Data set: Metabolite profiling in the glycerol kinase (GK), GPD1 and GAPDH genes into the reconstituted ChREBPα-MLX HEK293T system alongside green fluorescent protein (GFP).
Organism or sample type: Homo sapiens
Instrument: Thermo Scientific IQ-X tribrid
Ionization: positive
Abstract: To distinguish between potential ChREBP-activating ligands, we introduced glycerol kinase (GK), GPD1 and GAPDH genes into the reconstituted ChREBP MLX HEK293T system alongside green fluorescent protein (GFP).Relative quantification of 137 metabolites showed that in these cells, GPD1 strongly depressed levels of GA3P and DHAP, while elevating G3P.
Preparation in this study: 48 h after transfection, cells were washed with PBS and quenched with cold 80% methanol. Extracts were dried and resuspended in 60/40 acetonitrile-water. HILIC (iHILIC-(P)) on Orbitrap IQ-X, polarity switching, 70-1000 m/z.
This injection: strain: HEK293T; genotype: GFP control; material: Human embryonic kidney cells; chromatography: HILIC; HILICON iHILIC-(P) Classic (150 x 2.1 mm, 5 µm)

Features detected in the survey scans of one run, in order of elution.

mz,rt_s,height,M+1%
744.666,914,6.1e4,-
604.691,914,6.1e4,-
682.665,914,6.0e4,-
362.813,914,5.5e4,-
546.752,914,5.3e4,-
322.858,914,5.2e4,-
646.708,914,5.2e4,-
720.622,914,5.2e4,-
598.657,914,5.1e4,-
484.752,914,4.9e4,-
742.604,914,4.9e4,-
620.665,914,4.8e4,-
220.864,914,4.6e4,-
584.708,914,4.4e4,-
462.770,914,4.3e4,-
658.621,914,4.1e4,-
866.605,914,4.1e4,-
680.603,914,4.1e4,-
764.585,914,4.0e4,-
804.604,914,4.0e4,-
608.753,914,3.9e4,-
784.621,914,3.6e4,-
684.664,914,3.6e4,-
746.665,914,3.6e4,-
644.646,914,3.5e4,-
276.832,916,5.5e5,2
234.840,916,3.1e5,-
356.779,916,2.6e5,-
436.727,916,2.0e5,-
180.872,916,1.6e5,-
558.665,916,1.4e5,-
498.727,916,1.2e5,-
372.753,916,9.9e4,-
438.725,916,8.0e4,-
622.728,916,8.0e4,-
536.683,916,8.0e4,-
660.684,916,7.8e4,-
560.663,916,7.6e4,-
574.639,916,7.6e4,-
492.693,916,7.5e4,-
94.933,916,6.0e4,-
782.622,916,6.0e4,-
338.832,916,5.7e4,-
452.701,916,4.9e4,-
598.684,916,4.9e4,-
318.785,916,4.9e4,-
500.726,916,4.8e4,-
662.682,916,4.4e4,-
538.681,916,4.4e4,-
798.596,916,4.4e4,-
562.726,916,4.1e4,-
140.918,916,4.1e4,-
760.640,916,3.9e4,-
624.727,916,3.8e4,-
358.777,916,3.8e4,-
494.691,916,3.5e4,-
236.838,916,3.5e4,-
370.755,917,2.2e5,-
376.789,917,1.7e5,-
414.745,917,1.1e5,-
476.745,917,7.7e4,-
176.868,917,6.3e4,-
576.701,917,5.8e4,-
378.787,917,5.6e4,-
416.743,917,4.8e4,-
514.701,917,4.5e4,-
98.926,917,4.4e4,-
638.702,917,4.2e4,-
327.194,917,4.0e4,-
576.637,917,3.5e4,-
74.097,922,4.7e5,-
172.920,922,3.8e4,-
168.946,927,4.9e4,-
199.181,932,3.1e5,-
208.170,932,1.5e5,-
115.070,932,6.3e4,9
74.060,932,6.1e4,-
146.981,932,4.7e4,-
306.264,932,4.4e4,-
168.066,932,4.1e4,-
130.086,932,4.0e4,-
74.097,933,6.3e5,-
124.087,933,8.6e4,-
81.045,933,5.7e4,-
218.187,933,4.4e4,-
128.954,940,4.4e5,-
168.946,940,1.1e5,-
74.097,943,6.6e5,-
70.065,943,3.4e4,-
147.113,945,5.0e4,-
128.954,946,6.1e5,-
250.892,946,9.4e4,-
234.918,946,9.2e4,-
274.911,946,5.2e4,-
168.946,948,1.1e5,-
290.885,948,5.3e4,-
101.071,951,3.4e4,-
144.982,954,1.0e5,-
268.104,956,1.7e5,-
74.097,958,6.9e5,-
